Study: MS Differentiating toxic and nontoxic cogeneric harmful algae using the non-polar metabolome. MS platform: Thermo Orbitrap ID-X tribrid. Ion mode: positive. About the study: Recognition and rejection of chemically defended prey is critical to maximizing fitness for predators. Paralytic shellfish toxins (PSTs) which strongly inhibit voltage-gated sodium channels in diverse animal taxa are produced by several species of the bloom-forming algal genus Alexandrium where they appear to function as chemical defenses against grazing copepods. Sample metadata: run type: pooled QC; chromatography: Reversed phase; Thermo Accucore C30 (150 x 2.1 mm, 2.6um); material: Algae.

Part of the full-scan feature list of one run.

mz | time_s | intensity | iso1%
883.533 | 217 | 7.9e5 | -
907.558 | 217 | 6.1e5 | -
747.502 | 218 | 3.1e6 | 40
700.551 | 218 | 7.7e5 | 54
774.550 | 218 | 1.9e6 | 43
1495.085 | 218 | 1.3e6 | 104
770.578 | 218 | 7.8e5 | 44
756.599 | 219 | 4.4e6 | 45
632.528 | 219 | 2.8e6 | 46
553.390 | 219 | 2.4e6 | 31
748.549 | 219 | 1.7e6 | 29
889.576 | 219 | 8.9e5 | 59
939.512 | 219 | 5.6e5 | 71
966.682 | 219 | 2.2e6 | 69
698.499 | 219 | 1.9e6 | 44
604.461 | 219 | 1.0e6 | 45
726.531 | 219 | 9.1e5 | 50
795.573 | 220 | 4.1e6 | 50
786.624 | 220 | 1.7e6 | 42
635.467 | 220 | 1.4e6 | 58
1203.844 | 220 | 1.0e6 | 68
547.403 | 220 | 7.3e5 | 34
569.385 | 221 | 3.3e6 | 36
648.523 | 221 | 1.6e6 | 37
768.578 | 221 | 1.0e6 | 53
740.604 | 221 | 7.8e5 | 42
625.444 | 221 | 5.8e5 | -
851.599 | 221 | 5.5e5 | 63
634.508 | 221 | 4.1e6 | 38
914.620 | 221 | 6.9e5 | 51
669.449 | 221 | 6.9e5 | 48
616.494 | 221 | 5.7e5 | -
391.284 | 222 | 1.5e6 | -
692.567 | 222 | 1.1e6 | 49
763.199 | 222 | 9.3e5 | 24
1315.909 | 222 | 8.4e5 | 86
1227.844 | 222 | 8.2e5 | 107
692.525 | 222 | 7.7e5 | 37
640.588 | 222 | 5.9e5 | 61
659.467 | 222 | 1.4e6 | 42
956.631 | 222 | 1.1e6 | 53
940.687 | 222 | 9.5e5 | 71
478.389 | 222 | 6.9e5 | -
411.431 | 222 | 6.9e5 | 34
331.227 | 222 | 5.8e5 | -
703.505 | 223 | 1.1e6 | 49
697.423 | 223 | 1.1e6 | 44
641.457 | 223 | 7.3e5 | 35
492.405 | 223 | 6.6e5 | -
371.316 | 223 | 6.6e5 | -
865.638 | 223 | 6.1e5 | 44
798.588 | 223 | 4.1e6 | 52
858.646 | 223 | 2.1e6 | 53
788.233 | 223 | 1.6e6 | 46
1339.909 | 223 | 1.6e6 | 77
821.589 | 223 | 1.4e6 | -
695.486 | 223 | 6.1e5 | -
924.692 | 224 | 1.4e6 | 66
1149.654 | 224 | 1.2e6 | 72
812.544 | 224 | 1.1e6 | 40
436.342 | 224 | 8.1e5 | 35
771.502 | 225 | 7.6e5 | 42
1044.668 | 226 | 1.7e6 | 61
766.547 | 226 | 1.5e6 | 54
717.526 | 226 | 1.5e6 | 36
797.518 | 226 | 8.8e5 | 57
866.650 | 226 | 6.1e5 | 46
792.563 | 226 | 2.3e6 | 50
838.619 | 226 | 1.0e6 | 64
656.525 | 227 | 3.8e6 | 47
937.586 | 227 | 1.5e6 | 44
1243.909 | 227 | 1.0e6 | 89
636.520 | 227 | 8.7e5 | 35
627.460 | 227 | 8.0e5 | -
650.536 | 227 | 6.0e5 | 46
611.467 | 227 | 2.3e6 | 39
653.510 | 227 | 1.9e6 | 38
842.650 | 227 | 1.3e6 | 51
670.537 | 227 | 1.3e6 | 45
593.457 | 227 | 7.7e5 | -
622.504 | 227 | 6.9e5 | -
712.572 | 227 | 6.7e5 | 49
838.559 | 227 | 6.0e5 | -
788.604 | 227 | 6.0e5 | -
1433.045 | 228 | 1.4e6 | -
564.619 | 228 | 6.4e5 | -
834.564 | 228 | 6.0e5 | -
881.610 | 228 | 2.7e6 | 49
576.462 | 228 | 2.3e6 | 51
812.597 | 228 | 5.7e5 | -
687.534 | 229 | 9.0e5 | -
1611.191 | 229 | 8.9e5 | 111
693.534 | 230 | 1.1e6 | -
808.099 | 230 | 8.9e5 | -
1622.182 | 231 | 1.8e6 | 123
173.448 | 231 | 1.7e6 | -
794.202 | 231 | 1.5e6 | -
807.083 | 231 | 1.4e6 | -
795.190 | 231 | 6.5e5 | -
200.276 | 231 | 5.9e5 | -
811.594 | 231 | 2.5e6 | -
1501.172 | 231 | 1.5e6 | -
1611.692 | 231 | 9.9e5 | -
922.677 | 231 | 6.2e5 | -
692.531 | 232 | 3.4e6 | -
738.528 | 232 | 2.4e6 | 34
1784.166 | 232 | 7.1e5 | -
549.488 | 232 | 5.9e5 | -
764.544 | 232 | 3.0e6 | 45
173.449 | 232 | 2.4e6 | -
396.420 | 232 | 2.2e6 | 35
1481.068 | 232 | 2.0e6 | 97
1609.184 | 232 | 1.9e6 | 87
602.478 | 232 | 1.3e6 | 47
1500.169 | 232 | 9.6e5 | -
1851.153 | 232 | 5.9e5 | -
841.638 | 233 | 7.1e5 | -
928.636 | 233 | 1.2e6 | 66
333.242 | 233 | 1.1e6 | -
661.483 | 234 | 3.2e6 | 37
768.578 | 234 | 1.6e6 | 70
782.593 | 234 | 9.4e5 | -
728.567 | 234 | 8.0e5 | -
745.602 | 234 | 6.6e5 | -
726.531 | 235 | 1.0e6 | -
643.472 | 235 | 9.7e5 | -
840.634 | 235 | 9.3e5 | -
939.512 | 235 | 7.0e5 | -
573.488 | 235 | 2.0e6 | -
1343.939 | 235 | 1.3e6 | 104
858.645 | 235 | 9.8e5 | 48
745.502 | 235 | 9.2e5 | -
746.505 | 235 | 7.3e5 | -
699.439 | 235 | 6.6e5 | -
690.509 | 236 | 3.0e6 | 50
726.588 | 236 | 1.7e6 | 59
765.539 | 236 | 9.3e5 | 34
852.677 | 236 | 7.5e5 | 48
622.504 | 236 | 6.8e5 | -
618.476 | 237 | 3.4e6 | 50
768.562 | 237 | 2.0e6 | 43
588.499 | 237 | 1.6e6 | 40
705.520 | 237 | 9.0e5 | 55
712.572 | 237 | 7.3e5 | 38
834.220 | 237 | 7.1e5 | 63
924.691 | 237 | 6.8e5 | -
816.635 | 237 | 8.0e5 | 68
644.546 | 237 | 7.9e5 | 43
471.404 | 238 | 2.0e6 | 30
488.431 | 238 | 1.4e6 | 36
862.604 | 238 | 1.3e6 | 57
987.602 | 238 | 8.3e5 | 49
558.509 | 238 | 6.1e5 | 40
919.558 | 238 | 5.6e5 | 53
516.462 | 238 | 2.8e6 | 34
839.528 | 238 | 2.7e6 | 53
806.569 | 238 | 8.0e5 | 78
728.604 | 238 | 6.1e5 | -
644.492 | 239 | 1.1e6 | 41
832.585 | 239 | 9.8e5 | 62
493.386 | 239 | 7.0e5 | 21
752.567 | 239 | 3.8e6 | 50
895.844 | 239 | 9.9e5 | 62
522.597 | 239 | 9.6e5 | 27
794.578 | 240 | 2.8e6 | 47
469.484 | 240 | 1.6e6 | -
936.991 | 240 | 1.1e6 | 82
786.588 | 240 | 8.5e5 | 62
483.500 | 240 | 5.6e5 | 29
498.536 | 240 | 1.6e6 | 44
871.868 | 240 | 1.0e6 | 36
799.534 | 240 | 7.5e5 | 52
1061.922 | 240 | 7.3e5 | 94
470.504 | 241 | 3.4e6 | 37
447.429 | 241 | 2.0e6 | 30
860.588 | 241 | 1.6e6 | 75
882.615 | 241 | 9.6e5 | 51
561.451 | 241 | 9.1e5 | -
583.433 | 242 | 3.3e6 | 47
659.465 | 242 | 2.7e6 | 47
536.165 | 242 | 2.1e6 | 39
682.541 | 242 | 1.5e6 | 44
1007.873 | 242 | 1.3e6 | 60
815.724 | 242 | 1.2e6 | 59
656.525 | 242 | 8.8e5 | 44
985.891 | 242 | 7.4e5 | 65
842.651 | 242 | 9.5e5 | 49
822.586 | 242 | 8.6e5 | -
633.507 | 242 | 7.6e5 | 42
1143.877 | 242 | 6.3e5 | 89
575.503 | 242 | 5.8e5 | 39
744.562 | 243 | 2.6e6 | 47
633.449 | 243 | 1.5e6 | 43
1025.300 | 243 | 1.4e6 | 37
754.583 | 243 | 9.8e5 | 46
656.582 | 243 | 8.7e5 | 39
749.518 | 243 | 8.1e5 | 44
853.638 | 243 | 6.5e5 | 29
1026.320 | 243 | 4.0e6 | 97
658.508 | 243 | 1.7e6 | 40
